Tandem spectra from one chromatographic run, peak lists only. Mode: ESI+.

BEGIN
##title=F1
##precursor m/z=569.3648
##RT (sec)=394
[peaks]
• [226.953,999]
• [371.225,285]
• [362.927,210]
• [489.811,180]
• [376.918,177]
• [362.922,156]
• [288.925,135]
• [286.924,133]
• [294.943,133]
• [504.870,131]
• [200.955,126]
• [424.909,126]
• [270.956,124]
• [300.887,121]
• [544.016,119]
• [378.908,114]
• [300.899,110]
• [405.864,110]
• [430.918,110]
• [368.929,107]
• [554.851,100]
• [304.880,96]
• [466.223,93]
• [215.124,89]
• [433.392,89]
• [257.014,86]
• [453.008,86]
• [563.333,86]
END

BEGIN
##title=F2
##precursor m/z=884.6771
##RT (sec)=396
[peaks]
• [226.951,999]
• [284.956,170]
• [227.947,162]
• [430.914,150]
• [362.927,122]
• [566.891,99]
• [198.955,88]
• [242.927,81]
• [581.920,71]
• [420.876,70]
• [678.742,62]
• [306.888,60]
• [685.945,60]
• [510.905,58]
• [497.920,56]
• [476.892,55]
• [226.995,49]
• [622.006,48]
• [856.316,48]
• [622.873,47]
• [882.485,47]
• [199.126,45]
• [320.901,45]
• [353.942,45]
• [414.915,45]
• [650.766,45]
• [701.597,45]
• [757.252,45]
END

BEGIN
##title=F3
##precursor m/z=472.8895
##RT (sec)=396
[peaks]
• [200.952,999]
• [226.950,366]
• [336.925,242]
• [406.907,220]
• [470.322,213]
• [444.811,210]
• [252.918,204]
• [242.919,191]
• [394.925,185]
• [377.323,181]
• [228.955,150]
• [338.039,140]
• [422.197,127]
• [209.151,118]
• [416.117,118]
• [195.116,115]
• [291.884,111]
• [382.363,108]
• [454.361,105]
• [288.822,102]
• [404.951,102]
• [227.886,99]
• [348.974,99]
• [354.977,99]
• [225.062,95]
• [309.888,95]
• [397.793,95]
• [203.075,92]
END

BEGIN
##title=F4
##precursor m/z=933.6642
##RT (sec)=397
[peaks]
• [226.953,999]
• [198.957,229]
• [362.931,146]
• [256.966,115]
• [430.920,112]
• [288.912,110]
• [228.946,106]
• [200.949,92]
• [748.852,90]
• [294.936,86]
• [530.851,74]
• [242.927,72]
• [370.868,72]
• [871.329,70]
• [254.962,65]
• [635.853,65]
• [272.897,63]
• [737.309,63]
• [394.837,61]
• [719.244,59]
• [469.020,58]
• [825.773,58]
• [842.427,58]
• [514.829,56]
• [594.964,56]
• [636.853,56]
• [657.681,56]
• [845.385,56]
END

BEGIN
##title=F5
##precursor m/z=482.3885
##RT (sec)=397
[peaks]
• [283.175,999]
• [226.957,322]
• [226.961,266]
• [284.182,172]
• [198.955,167]
• [344.990,160]
• [283.203,135]
• [370.905,119]
• [465.377,109]
• [330.908,104]
• [453.849,104]
• [310.946,97]
• [261.089,92]
• [280.897,92]
• [316.880,92]
• [404.917,87]
• [206.072,85]
• [336.946,82]
• [220.911,75]
• [380.927,75]
• [413.022,75]
• [195.124,73]
• [237.127,73]
• [306.186,73]
• [360.981,73]
• [434.933,73]
• [276.999,70]
• [319.898,70]
END

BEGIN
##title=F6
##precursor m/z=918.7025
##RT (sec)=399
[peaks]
• [226.954,999]
• [637.481,435]
• [226.974,353]
• [242.927,170]
• [319.240,122]
• [430.911,107]
• [621.498,104]
• [288.921,102]
• [319.228,99]
• [490.876,94]
• [621.476,94]
• [638.481,91]
• [896.446,80]
• [639.490,73]
• [301.210,71]
• [533.332,66]
• [626.914,65]
• [915.679,63]
• [303.231,60]
• [639.522,60]
• [368.870,57]
• [377.330,57]
• [453.891,57]
• [488.845,57]
• [220.947,56]
• [592.912,56]
• [698.833,56]
• [853.916,56]
END

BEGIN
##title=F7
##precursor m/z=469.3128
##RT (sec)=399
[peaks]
• [283.173,999]
• [262.926,524]
• [226.949,482]
• [245.119,418]
• [283.216,404]
• [226.937,382]
• [326.949,319]
• [329.177,305]
• [436.879,283]
• [241.198,262]
• [310.936,262]
• [230.084,255]
• [203.186,248]
• [294.910,248]
• [262.948,241]
• [253.934,234]
• [296.803,220]
• [363.218,220]
• [399.976,220]
• [303.937,212]
• [446.317,212]
• [263.927,205]
• [301.139,205]
• [336.160,205]
• [208.888,198]
• [280.806,198]
• [399.898,198]
• [208.877,191]
END

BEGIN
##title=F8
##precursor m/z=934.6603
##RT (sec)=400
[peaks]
• [226.953,999]
• [430.903,184]
• [242.928,130]
• [198.955,121]
• [362.932,115]
• [422.873,113]
• [544.819,111]
• [281.908,106]
• [585.802,100]
• [267.923,97]
• [303.087,97]
• [307.092,89]
• [312.989,85]
• [430.853,85]
• [498.893,85]
• [932.641,82]
• [812.324,74]
• [836.878,74]
• [886.779,74]
• [904.853,74]
• [745.925,72]
• [566.691,69]
• [814.053,69]
• [932.029,69]
• [362.949,67]
• [553.962,67]
• [220.947,65]
• [332.971,65]
END

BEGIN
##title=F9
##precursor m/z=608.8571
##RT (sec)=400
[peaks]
• [226.952,999]
• [336.925,579]
• [225.056,467]
• [200.953,194]
• [198.958,169]
• [362.906,162]
• [288.914,157]
• [404.929,149]
• [337.933,137]
• [501.963,132]
• [270.979,129]
• [472.884,127]
• [362.924,124]
• [472.899,124]
• [591.438,119]
• [543.867,117]
• [550.892,107]
• [254.884,97]
• [291.892,97]
• [495.018,92]
• [531.856,92]
• [279.211,89]
• [311.033,89]
• [264.937,87]
• [452.903,87]
• [513.816,87]
• [548.689,87]
• [456.883,85]
END

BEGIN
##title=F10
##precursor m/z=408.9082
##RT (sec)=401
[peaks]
• [195.121,999]
• [272.945,803]
• [272.966,319]
• [296.977,278]
• [338.934,258]
• [351.270,227]
• [225.919,206]
• [308.876,185]
• [212.921,170]
• [312.949,170]
• [226.889,165]
• [331.241,165]
• [238.971,160]
• [327.100,160]
• [196.131,155]
• [264.175,155]
• [264.900,155]
• [267.906,155]
• [346.956,155]
• [381.175,155]
• [273.107,149]
• [296.896,149]
• [300.913,149]
• [321.296,149]
• [338.981,149]
• [347.986,149]
• [375.349,149]
• [385.987,149]
END

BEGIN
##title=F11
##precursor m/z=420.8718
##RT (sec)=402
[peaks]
• [226.955,999]
• [216.924,803]
• [283.005,454]
• [239.141,342]
• [303.932,335]
• [337.978,335]
• [300.919,293]
• [299.910,265]
• [224.986,251]
• [229.149,238]
• [232.909,238]
• [255.828,230]
• [418.246,224]
• [295.913,217]
• [351.165,217]
• [374.072,217]
• [249.182,210]
• [315.925,210]
• [355.003,210]
• [200.056,203]
• [275.961,203]
• [286.973,203]
• [342.261,203]
• [345.213,203]
• [216.954,196]
• [244.955,196]
• [320.106,196]
• [350.930,196]
END

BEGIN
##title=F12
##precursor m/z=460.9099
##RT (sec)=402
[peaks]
• [198.963,999]
• [226.952,907]
• [334.933,699]
• [198.953,692]
• [363.315,461]
• [459.403,377]
• [200.972,361]
• [228.977,323]
• [359.836,307]
• [207.001,277]
• [459.127,269]
• [237.981,254]
• [246.152,254]
• [391.925,254]
• [356.868,246]
• [239.071,238]
• [291.226,238]
• [390.251,238]
• [428.311,238]
• [458.265,238]
• [232.874,230]
• [299.007,230]
• [347.874,230]
• [381.926,230]
• [366.926,223]
• [382.866,223]
• [390.040,223]
• [390.875,223]
END

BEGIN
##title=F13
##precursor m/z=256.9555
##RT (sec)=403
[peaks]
• [245.048,999]
• [226.108,684]
• [255.179,684]
• [196.114,561]
• [197.032,526]
• [238.167,508]
• [209.116,456]
• [212.184,438]
• [234.975,438]
• [200.002,421]
• [198.995,403]
• [227.073,403]
• [221.118,386]
• [199.079,368]
• [225.050,316]
• [200.828,280]
• [240.101,280]
• [199.057,245]
• [200.255,193]
END

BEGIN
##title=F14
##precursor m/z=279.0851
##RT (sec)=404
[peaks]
• [201.047,999]
• [220.063,285]
• [219.051,263]
• [225.055,185]
• [220.037,100]
• [221.118,100]
• [261.085,97]
• [211.930,91]
• [250.930,91]
• [203.001,85]
• [264.218,82]
• [241.006,79]
• [195.005,76]
• [202.066,76]
• [222.020,76]
• [239.101,76]
• [246.075,73]
• [200.152,67]
• [204.846,67]
• [218.024,64]
• [238.068,64]
• [248.970,61]
• [202.049,58]
• [198.867,51]
• [215.902,51]
• [212.033,45]
• [219.205,45]
• [239.776,42]
END

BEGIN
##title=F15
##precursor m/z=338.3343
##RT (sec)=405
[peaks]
• [225.047,999]
• [200.951,907]
• [305.134,440]
• [254.984,385]
• [214.936,376]
• [320.221,348]
• [280.893,321]
• [321.309,275]
• [305.188,266]
• [249.879,257]
• [295.055,257]
• [240.956,247]
• [228.874,238]
• [233.134,238]
• [236.879,238]
• [314.918,238]
• [252.952,229]
• [231.932,220]
• [271.887,220]
• [258.878,211]
• [267.207,174]
• [286.125,174]
• [292.180,174]
• [208.959,165]
• [272.940,165]
• [219.115,156]
• [304.869,156]
• [204.955,137]
END

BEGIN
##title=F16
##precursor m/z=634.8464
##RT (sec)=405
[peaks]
• [226.952,999]
• [362.920,754]
• [362.936,525]
• [226.979,366]
• [316.865,327]
• [216.919,319]
• [242.928,250]
• [457.892,241]
• [225.053,228]
• [498.901,224]
• [430.828,215]
• [365.112,211]
• [258.933,198]
• [430.920,198]
• [288.937,190]
• [298.965,190]
• [573.500,181]
• [242.942,172]
• [537.892,164]
• [533.400,159]
• [468.987,155]
• [345.896,151]
• [407.045,146]
• [436.898,146]
• [247.203,142]
• [490.847,142]
• [320.240,138]
• [337.973,138]
END

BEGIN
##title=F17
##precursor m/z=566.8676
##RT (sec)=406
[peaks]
• [226.953,999]
• [362.929,457]
• [294.940,174]
• [361.029,167]
• [216.923,151]
• [430.858,121]
• [295.946,106]
• [362.028,106]
• [362.951,105]
• [218.924,92]
• [227.950,92]
• [430.906,90]
• [417.867,85]
• [360.861,81]
• [430.921,76]
• [256.962,65]
• [418.943,65]
• [500.919,65]
• [472.899,62]
• [321.897,60]
• [388.912,58]
• [493.012,58]
• [346.967,57]
• [363.936,52]
• [431.848,50]
• [282.911,47]
• [262.950,46]
• [364.985,46]
END

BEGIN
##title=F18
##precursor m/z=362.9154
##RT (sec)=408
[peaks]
• [226.949,999]
• [225.052,593]
• [226.893,350]
• [238.903,279]
• [323.963,238]
• [265.010,183]
• [267.215,183]
• [327.275,177]
• [278.906,167]
• [290.931,167]
• [233.108,157]
• [277.183,157]
• [294.876,152]
• [317.051,152]
• [360.141,147]
• [234.925,142]
• [194.992,137]
• [284.132,137]
• [347.926,137]
• [233.204,132]
• [303.036,132]
• [345.190,132]
• [347.971,132]
• [196.897,127]
• [216.888,127]
• [344.263,127]
• [227.057,122]
• [255.209,122]
END

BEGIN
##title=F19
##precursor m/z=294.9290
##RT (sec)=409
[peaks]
• [226.951,999]
• [225.056,473]
• [259.164,360]
• [276.213,285]
• [279.090,270]
• [221.115,255]
• [226.979,248]
• [254.879,240]
• [237.865,225]
• [221.143,210]
• [238.113,210]
• [264.268,210]
• [234.213,203]
• [277.224,203]
• [226.046,195]
• [244.885,180]
• [262.147,180]
• [226.062,173]
• [238.049,173]
• [235.207,165]
• [207.896,158]
• [277.180,158]
• [203.044,150]
• [225.073,135]
• [272.098,120]
• [227.117,105]
END

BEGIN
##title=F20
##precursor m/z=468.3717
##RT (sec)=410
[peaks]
• [283.173,999]
• [262.920,571]
• [331.929,438]
• [226.955,280]
• [200.953,261]
• [303.923,226]
• [204.922,217]
• [415.864,192]
• [351.863,172]
• [292.946,167]
• [310.988,167]
• [355.897,162]
• [380.016,162]
• [253.122,157]
• [283.191,157]
• [198.041,153]
• [226.050,153]
• [322.988,153]
• [352.949,153]
• [195.124,148]
• [196.174,148]
• [283.145,148]
• [294.918,148]
• [338.970,148]
• [357.887,148]
• [362.917,148]
• [439.982,148]
• [258.959,143]
END

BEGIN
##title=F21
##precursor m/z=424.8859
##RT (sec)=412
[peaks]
• [245.120,999]
• [220.934,956]
• [288.920,843]
• [239.148,679]
• [226.949,476]
• [331.930,323]
• [246.119,269]
• [220.979,229]
• [205.072,182]
• [203.071,164]
• [289.935,160]
• [327.239,149]
• [321.356,142]
• [195.109,138]
• [291.966,138]
• [252.888,134]
• [297.236,134]
• [356.952,131]
• [209.061,127]
• [308.905,127]
• [216.933,120]
• [253.951,120]
• [268.977,120]
• [308.921,120]
• [245.099,116]
• [254.893,116]
• [290.915,113]
• [294.871,113]
END

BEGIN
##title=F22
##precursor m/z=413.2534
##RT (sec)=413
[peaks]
• [226.947,999]
• [411.353,589]
• [301.143,547]
• [262.917,473]
• [254.845,441]
• [357.145,399]
• [203.068,389]
• [343.289,389]
• [273.928,368]
• [200.956,357]
• [217.170,357]
• [411.443,357]
• [206.948,347]
• [354.190,347]
• [369.226,347]
• [247.169,336]
• [218.940,326]
• [397.283,326]
• [234.124,315]
• [283.171,305]
• [354.876,305]
• [411.170,305]
• [250.921,294]
• [345.233,294]
• [370.949,294]
• [371.149,294]
• [383.057,294]
• [225.756,284]
END

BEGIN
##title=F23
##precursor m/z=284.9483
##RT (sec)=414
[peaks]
• [244.901,999]
• [205.122,637]
• [197.094,569]
• [244.981,551]
• [227.145,517]
• [197.031,500]
• [223.118,500]
• [228.946,465]
• [250.729,465]
• [283.274,465]
• [242.250,448]
• [245.979,448]
• [248.157,448]
• [235.141,431]
• [241.984,431]
• [242.992,431]
• [210.933,379]
• [224.160,379]
• [283.009,379]
• [226.910,362]
• [251.185,345]
• [243.183,327]
• [218.920,293]
• [250.179,293]
• [250.162,224]
• [251.127,224]
END

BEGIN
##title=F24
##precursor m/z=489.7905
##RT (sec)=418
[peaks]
• [216.922,999]
• [226.951,825]
• [288.921,700]
• [284.937,310]
• [288.938,293]
• [225.054,288]
• [282.969,255]
• [362.917,239]
• [320.796,212]
• [226.893,206]
• [226.970,206]
• [330.907,195]
• [209.074,190]
• [256.975,179]
• [310.856,179]
• [430.897,179]
• [219.008,174]
• [415.209,174]
• [250.935,168]
• [317.968,168]
• [474.350,168]
• [199.133,163]
• [368.935,163]
• [419.183,163]
• [444.973,163]
• [287.842,157]
• [319.796,157]
• [339.001,157]
END

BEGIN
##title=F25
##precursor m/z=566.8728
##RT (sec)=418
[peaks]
• [226.952,999]
• [362.923,349]
• [225.051,282]
• [430.912,281]
• [226.966,199]
• [522.966,113]
• [198.958,106]
• [294.941,100]
• [362.859,87]
• [371.225,86]
• [362.036,80]
• [254.906,74]
• [430.843,65]
• [455.988,65]
• [455.967,64]
• [322.959,61]
• [432.908,55]
• [331.910,52]
• [334.935,52]
• [362.979,52]
• [222.052,51]
• [231.081,49]
• [282.957,49]
• [308.946,49]
• [362.894,49]
• [328.370,48]
• [328.958,48]
• [367.000,47]
END

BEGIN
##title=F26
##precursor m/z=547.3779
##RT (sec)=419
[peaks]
• [305.138,999]
• [226.955,222]
• [306.139,180]
• [323.146,149]
• [489.346,70]
• [370.977,65]
• [419.359,56]
• [460.923,44]
• [490.832,43]
• [436.271,42]
• [346.190,41]
• [305.171,40]
END

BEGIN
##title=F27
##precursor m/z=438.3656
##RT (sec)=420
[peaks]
• [239.151,999]
• [304.964,168]
• [232.907,142]
• [288.926,131]
• [226.956,103]
• [304.877,94]
• [371.155,88]
• [423.154,88]
• [240.150,84]
• [381.946,84]
• [217.854,80]
• [240.165,80]
• [300.896,78]
• [403.169,76]
• [234.039,74]
• [301.224,74]
• [302.817,72]
• [436.431,70]
• [292.934,68]
• [236.924,66]
• [391.913,66]
• [236.978,64]
• [326.962,64]
• [234.897,62]
• [351.909,62]
• [379.909,62]
• [206.979,59]
• [301.006,59]
END

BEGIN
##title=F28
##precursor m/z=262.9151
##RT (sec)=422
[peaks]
• [231.032,999]
• [203.075,316]
• [205.071,309]
• [203.942,206]
• [195.005,193]
• [194.934,161]
• [246.935,142]
• [222.009,135]
• [202.036,129]
• [196.004,122]
• [244.091,116]
• [247.085,97]
• [249.306,90]
END

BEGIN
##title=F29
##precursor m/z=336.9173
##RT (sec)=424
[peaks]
• [225.051,999]
• [200.958,507]
• [254.884,477]
• [266.165,462]
• [198.887,447]
• [220.026,447]
• [225.080,447]
• [282.985,432]
• [279.097,418]
• [295.892,418]
• [198.865,403]
• [206.992,388]
• [253.875,388]
• [268.014,388]
• [291.884,388]
• [217.926,373]
• [226.089,373]
• [236.874,373]
• [296.948,373]
• [293.881,358]
• [219.870,343]
• [229.964,343]
• [240.868,343]
• [324.920,343]
• [226.990,328]
• [237.068,328]
• [278.167,328]
• [234.953,313]
END

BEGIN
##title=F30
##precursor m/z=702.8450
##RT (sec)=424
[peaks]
• [226.950,999]
• [430.914,580]
• [566.887,220]
• [198.953,199]
• [400.913,180]
• [225.054,152]
• [499.824,152]
• [700.591,142]
• [371.174,131]
• [582.827,122]
• [635.888,117]
• [606.887,114]
• [622.881,109]
• [216.918,103]
• [246.974,101]
• [666.405,101]
• [200.141,98]
• [371.232,98]
• [305.204,95]
• [566.319,95]
• [415.308,93]
• [596.978,93]
• [306.896,90]
• [323.985,90]
• [405.922,90]
• [457.829,90]
• [226.979,87]
• [270.974,87]
END

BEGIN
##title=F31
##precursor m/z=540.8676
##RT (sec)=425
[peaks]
• [327.201,999]
• [336.928,862]
• [200.950,622]
• [226.951,455]
• [226.959,380]
• [270.979,236]
• [225.051,222]
• [239.150,212]
• [336.807,188]
• [336.907,181]
• [404.913,171]
• [278.890,161]
• [200.977,157]
• [473.065,157]
• [425.913,144]
• [531.825,130]
• [407.016,127]
• [421.148,120]
• [504.418,120]
• [422.096,116]
• [505.821,116]
• [501.794,113]
• [536.852,113]
• [242.927,110]
• [251.187,110]
• [285.186,106]
• [311.129,106]
• [328.852,106]
END

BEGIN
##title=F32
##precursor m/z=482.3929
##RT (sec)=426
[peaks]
• [283.175,999]
• [284.176,116]
• [262.926,95]
• [198.956,90]
• [226.958,81]
• [278.897,80]
• [436.838,73]
• [465.377,69]
• [312.830,67]
• [389.052,64]
• [423.194,64]
• [299.227,62]
• [208.906,61]
• [373.134,61]
• [426.877,61]
• [225.057,59]
• [413.338,59]
• [250.940,57]
• [298.922,57]
• [352.909,57]
• [407.030,57]
• [301.014,55]
• [417.051,55]
• [287.959,54]
• [292.958,54]
• [350.913,54]
• [476.854,54]
• [201.014,52]
END

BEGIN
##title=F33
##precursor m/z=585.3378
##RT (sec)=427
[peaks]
• [226.952,999]
• [392.887,275]
• [225.055,248]
• [362.035,233]
• [447.890,233]
• [454.945,229]
• [331.910,217]
• [449.892,210]
• [453.903,210]
• [371.227,206]
• [198.953,202]
• [220.936,198]
• [492.878,191]
• [312.950,187]
• [380.956,183]
• [575.919,183]
• [396.928,179]
• [314.004,172]
• [246.943,168]
• [331.923,160]
• [277.932,141]
• [254.981,133]
• [559.946,133]
• [262.926,130]
• [318.066,130]
• [487.881,130]
• [282.947,126]
• [371.161,126]
END

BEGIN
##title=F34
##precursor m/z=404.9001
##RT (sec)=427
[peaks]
• [200.954,999]
• [267.924,344]
• [195.131,291]
• [369.285,272]
• [220.932,225]
• [360.318,220]
• [225.050,210]
• [226.950,210]
• [352.925,196]
• [196.948,186]
• [270.971,163]
• [305.864,163]
• [369.197,163]
• [275.082,158]
• [286.962,158]
• [403.114,158]
• [246.899,148]
• [266.924,143]
• [266.985,143]
• [281.925,143]
• [255.906,139]
• [303.956,139]
• [376.313,139]
• [225.170,134]
• [225.903,134]
• [249.908,134]
• [306.853,134]
• [358.890,134]
END

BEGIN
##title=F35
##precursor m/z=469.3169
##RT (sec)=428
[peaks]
• [283.175,999]
• [262.925,754]
• [294.920,567]
• [409.182,474]
• [331.922,466]
• [378.910,466]
• [444.819,466]
• [200.955,415]
• [268.902,415]
• [284.176,406]
• [451.353,398]
• [353.904,390]
• [226.953,381]
• [257.250,381]
• [242.165,373]
• [272.976,330]
• [308.841,330]
• [462.680,322]
• [456.922,313]
• [216.922,288]
• [287.084,288]
• [371.949,288]
• [225.140,279]
• [310.821,279]
• [233.188,271]
• [305.923,271]
• [306.883,271]
• [225.059,263]
END

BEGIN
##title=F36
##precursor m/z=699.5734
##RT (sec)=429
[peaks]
• [226.950,999]
• [362.929,181]
• [200.956,159]
• [294.943,142]
• [430.918,142]
• [216.923,132]
• [288.917,122]
• [493.124,119]
• [402.930,114]
• [424.887,114]
• [457.982,114]
• [242.928,112]
• [267.157,112]
• [332.862,99]
• [260.924,94]
• [446.888,92]
• [349.821,89]
• [440.916,89]
• [563.191,89]
• [327.136,87]
• [397.809,87]
• [233.174,85]
• [272.942,85]
• [517.891,85]
• [285.866,82]
• [371.323,82]
• [635.355,82]
• [670.076,82]
END

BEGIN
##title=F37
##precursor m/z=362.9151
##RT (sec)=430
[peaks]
• [226.951,999]
• [294.878,225]
• [225.916,219]
• [254.978,191]
• [360.334,187]
• [246.942,160]
• [329.316,125]
• [255.096,118]
• [337.953,118]
• [227.990,111]
• [301.274,108]
• [241.151,104]
• [241.967,104]
• [256.161,104]
• [219.173,101]
• [292.942,101]
• [296.983,101]
• [361.234,101]
• [209.056,97]
• [202.872,90]
• [206.888,90]
• [235.097,90]
• [261.882,90]
• [272.880,90]
• [319.961,90]
• [350.945,90]
• [358.269,90]
• [198.906,87]
END

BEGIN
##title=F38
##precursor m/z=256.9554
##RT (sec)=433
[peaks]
• [227.085,999]
• [194.962,973]
• [222.150,922]
• [255.143,819]
• [229.112,692]
• [240.194,692]
• [242.091,692]
• [236.992,640]
• [198.102,614]
• [240.232,589]
• [227.101,512]
• [255.179,512]
• [225.066,461]
• [198.194,410]
• [242.050,359]
• [214.236,307]
• [229.810,307]
• [245.223,282]
END

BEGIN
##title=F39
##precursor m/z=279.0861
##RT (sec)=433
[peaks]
• [219.056,999]
• [201.046,893]
• [201.052,786]
• [201.070,566]
• [203.003,380]
• [202.045,280]
• [202.055,240]
• [239.165,240]
• [236.170,233]
• [239.957,193]
• [262.065,193]
• [277.183,186]
• [195.835,180]
• [233.099,180]
• [201.927,173]
• [226.030,173]
• [207.177,166]
• [219.026,166]
• [221.945,160]
• [245.000,160]
• [261.097,160]
• [205.021,153]
• [208.000,147]
• [215.192,147]
• [236.034,147]
• [208.884,140]
• [222.942,140]
• [213.012,127]
END

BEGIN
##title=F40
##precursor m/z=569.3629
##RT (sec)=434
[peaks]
• [226.952,999]
• [371.228,370]
• [294.940,186]
• [362.930,144]
• [430.913,138]
• [298.977,136]
• [444.912,116]
• [286.920,110]
• [200.954,104]
• [276.910,99]
• [336.938,97]
• [363.965,97]
• [198.955,95]
• [232.905,95]
• [384.971,85]
• [554.492,85]
• [206.908,80]
• [260.966,78]
• [536.951,74]
• [294.880,72]
• [408.993,70]
• [428.876,70]
• [332.205,68]
• [371.096,68]
• [198.969,66]
• [336.811,66]
• [368.881,66]
• [444.896,66]
END

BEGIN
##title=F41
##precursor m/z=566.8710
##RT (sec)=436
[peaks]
• [226.954,999]
• [362.920,338]
• [225.053,261]
• [430.916,231]
• [198.961,94]
• [430.976,90]
• [260.924,87]
• [388.922,77]
• [361.026,73]
• [374.911,72]
• [234.925,70]
• [322.967,70]
• [498.825,70]
• [227.958,68]
• [294.937,68]
• [300.917,66]
• [518.872,66]
• [328.847,63]
• [311.321,60]
• [369.006,59]
• [368.991,58]
• [371.222,58]
• [505.802,56]
• [462.868,55]
• [362.981,54]
• [495.801,54]
• [332.929,52]
• [430.846,52]
END

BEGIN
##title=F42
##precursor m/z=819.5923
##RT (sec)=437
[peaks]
• [226.953,999]
• [817.611,568]
• [242.925,240]
• [197.082,157]
• [817.645,152]
• [220.931,120]
• [256.965,111]
• [476.880,111]
• [382.934,109]
• [559.903,109]
• [571.903,109]
• [303.007,103]
• [452.827,103]
• [606.736,103]
• [284.957,99]
• [640.823,99]
• [300.899,97]
• [750.767,94]
• [558.861,92]
• [362.923,90]
• [294.927,88]
• [318.795,86]
• [738.860,86]
• [498.919,84]
• [639.378,84]
• [216.920,79]
• [274.262,79]
• [793.344,79]
END

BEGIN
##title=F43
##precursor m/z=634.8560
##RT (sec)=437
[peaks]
• [226.954,999]
• [362.925,656]
• [430.912,328]
• [294.924,235]
• [430.928,219]
• [294.921,202]
• [498.903,156]
• [242.924,143]
• [248.937,130]
• [498.832,111]
• [200.951,106]
• [288.927,104]
• [361.028,98]
• [362.959,98]
• [431.921,98]
• [535.015,98]
• [312.947,96]
• [328.939,91]
• [204.912,89]
• [384.828,89]
• [434.919,89]
• [473.856,89]
• [256.973,82]
• [256.960,80]
• [408.922,78]
• [232.984,76]
• [290.868,76]
• [440.204,70]
END

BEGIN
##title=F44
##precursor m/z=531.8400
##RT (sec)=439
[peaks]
• [226.952,999]
• [489.811,617]
• [426.798,483]
• [418.920,397]
• [208.881,354]
• [471.791,354]
• [381.805,325]
• [225.060,320]
• [334.807,306]
• [288.922,296]
• [242.934,272]
• [466.226,258]
• [262.933,249]
• [432.884,249]
• [262.918,239]
• [336.801,234]
• [331.925,229]
• [318.798,225]
• [270.964,220]
• [318.786,220]
• [521.854,215]
• [226.071,210]
• [381.777,205]
• [292.799,201]
• [461.827,201]
• [417.880,182]
• [318.995,177]
• [319.821,177]
END

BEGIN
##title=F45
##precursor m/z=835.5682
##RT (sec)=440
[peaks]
• [226.952,999]
• [200.949,154]
• [696.834,145]
• [242.930,126]
• [330.836,126]
• [272.939,105]
• [612.843,92]
• [512.837,87]
• [284.961,81]
• [409.922,81]
• [430.910,80]
• [568.852,78]
• [316.863,76]
• [288.931,74]
• [294.937,72]
• [833.587,72]
• [691.847,70]
• [311.048,69]
• [535.974,67]
• [402.708,65]
• [498.819,65]
• [380.959,63]
• [398.890,63]
• [566.891,63]
• [723.408,63]
• [238.895,61]
• [282.898,61]
• [444.841,61]
END

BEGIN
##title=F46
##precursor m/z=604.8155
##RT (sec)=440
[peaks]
• [226.956,999]
• [194.934,953]
• [336.934,898]
• [404.914,733]
• [536.852,706]
• [216.923,678]
• [288.918,632]
• [362.932,596]
• [318.783,550]
• [305.928,522]
• [400.898,513]
• [498.893,467]
• [294.925,458]
• [346.963,458]
• [226.973,431]
• [515.821,394]
• [492.956,376]
• [355.910,367]
• [505.322,367]
• [379.011,348]
• [468.801,348]
• [225.055,339]
• [302.916,330]
• [461.920,330]
• [306.936,321]
• [331.933,321]
• [537.824,321]
• [565.882,312]
END

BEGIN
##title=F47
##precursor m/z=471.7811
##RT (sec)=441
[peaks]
• [200.950,999]
• [469.327,796]
• [413.268,390]
• [226.951,384]
• [414.275,327]
• [292.924,316]
• [270.959,305]
• [220.933,288]
• [283.172,282]
• [240.964,265]
• [469.304,254]
• [208.882,248]
• [198.952,243]
• [305.259,237]
• [320.161,203]
• [195.135,198]
• [222.963,198]
• [336.932,198]
• [259.206,192]
• [372.968,192]
• [408.758,181]
• [427.061,181]
• [199.167,175]
• [342.975,175]
• [408.792,175]
• [216.893,169]
• [368.835,169]
• [377.959,169]
END

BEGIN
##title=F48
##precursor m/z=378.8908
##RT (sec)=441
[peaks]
• [226.951,999]
• [226.898,821]
• [250.088,592]
• [195.120,540]
• [296.956,392]
• [252.875,385]
• [250.905,355]
• [242.930,326]
• [337.974,318]
• [308.865,289]
• [294.979,274]
• [322.879,274]
• [219.865,266]
• [251.178,259]
• [335.251,259]
• [363.332,259]
• [353.061,252]
• [290.946,237]
• [318.989,237]
• [357.664,229]
• [252.903,222]
• [286.885,222]
• [296.938,222]
• [282.849,215]
• [304.909,215]
• [320.917,215]
• [343.154,215]
• [198.953,207]
END

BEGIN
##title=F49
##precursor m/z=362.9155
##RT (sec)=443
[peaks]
• [226.954,999]
• [294.879,182]
• [225.054,169]
• [225.066,147]
• [209.903,143]
• [287.162,138]
• [215.902,134]
• [216.075,134]
• [220.860,134]
• [252.871,134]
• [276.951,134]
• [296.200,134]
• [264.977,125]
• [203.025,121]
• [226.896,117]
• [290.881,117]
• [316.877,117]
• [254.977,112]
• [332.985,112]
• [244.170,108]
• [245.051,108]
• [266.887,108]
• [298.949,108]
• [208.890,104]
• [236.872,104]
• [295.963,104]
• [234.928,99]
• [311.110,99]
END

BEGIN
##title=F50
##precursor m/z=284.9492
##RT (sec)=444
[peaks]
• [244.981,999]
• [199.068,967]
• [198.956,935]
• [205.122,935]
• [235.134,935]
• [200.954,902]
• [209.010,902]
• [269.258,870]
• [233.232,838]
• [258.989,838]
• [266.045,838]
• [247.212,806]
• [283.274,806]
• [217.075,773]
• [251.105,741]
• [269.323,677]
• [196.916,645]
• [219.085,645]
• [208.141,580]
• [214.759,354]
END

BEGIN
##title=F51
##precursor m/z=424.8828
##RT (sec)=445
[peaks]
• [288.921,999]
• [245.119,953]
• [239.148,827]
• [220.937,693]
• [226.952,613]
• [240.152,361]
• [203.064,252]
• [331.924,231]
• [377.910,210]
• [378.918,210]
• [247.122,197]
• [239.177,172]
• [395.020,160]
• [308.935,151]
• [206.979,147]
• [285.103,143]
• [258.917,139]
• [310.851,139]
• [221.122,130]
• [304.984,130]
• [307.940,130]
• [357.916,130]
• [222.876,126]
• [363.256,126]
• [366.871,126]
• [409.948,126]
• [342.887,122]
• [346.292,122]
END
